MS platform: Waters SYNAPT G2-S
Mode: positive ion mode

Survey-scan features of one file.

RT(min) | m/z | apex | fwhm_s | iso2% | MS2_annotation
8.77 | 607.7117 | 2.2e4 | 21 | - |
8.77 | 695.4243 | 2.1e4 | 16 | - |
8.77 | 622.0522 | 2.0e4 | 21 | - |
8.77 | 780.0183 | 1.7e4 | 25 | - |
8.77 | 620.3995 | 1.3e4 | 21 | - |
8.77 | 622.7193 | 1.3e4 | 34 | - |
8.77 | 671.0838 | 8.0e3 | 35 | - |
8.77 | 700.4343 | 6.8e3 | 21 | - |
8.86 | 643.4112 | 1.3e5 | 14 | - |
8.86 | 665.4243 | 9.7e4 | 18 | - |
8.86 | 548.3515 | 8.3e4 | 14 | - |
8.86 | 738.4710 | 7.0e4 | 14 | - |
8.86 | 365.1356 | 6.1e4 | 18 | - |
8.86 | 760.4846 | 5.2e4 | 26 | - |
8.86 | 640.9336 | 4.3e4 | 14 | - |
8.86 | 578.0259 | 3.4e4 | 21 | - |
8.86 | 592.7014 | 2.3e4 | 26 | - |
8.86 | 641.3986 | 1.7e4 | 21 | - |
8.86 | 673.4128 | 1.6e4 | 26 | - |
8.86 | 576.3732 | 1.4e4 | 14 | - |
8.86 | 656.0748 | 1.4e4 | 16 | - |
8.86 | 746.4599 | 1.2e4 | 21 | - |
8.86 | 537.3583 | 1.0e4 | 26 | - |
8.86 | 652.4000 | 9.7e3 | 25 | - |
8.86 | 547.3563 | 9.6e3 | 21 | - |
8.86 | 769.4749 | 8.0e3 | 21 | - |
8.86 | 655.4316 | 7.6e3 | 35 | - |
8.92 | 496.3391 | 2.0e6 | 14 | - | LPC 16:0, C24H50NO7P [M+H]+
8.92 | 621.3986 | 1.0e5 | 21 | - |
8.92 | 716.4583 | 7.8e4 | 18 | - |
8.92 | 811.5176 | 3.0e4 | 13 | - |
8.92 | 104.1075 | 2.1e4 | 25 | - |
8.92 | 705.4669 | 1.8e4 | 13 | - |
8.92 | 626.7240 | 1.6e4 | 21 | - |
8.92 | 703.4348 | 1.1e4 | 23 | - |
8.92 | 724.9492 | 8.9e3 | 30 | - |
8.92 | 630.3878 | 8.0e3 | 25 | - |
8.92 | 690.4321 | 8.0e3 | 25 | - |
8.92 | 744.4801 | 5.5e3 | 30 | - |
9.00 | 522.3546 | 7.2e5 | 18 | - | LPC 18:1, C26H52NO7P [M+H]+
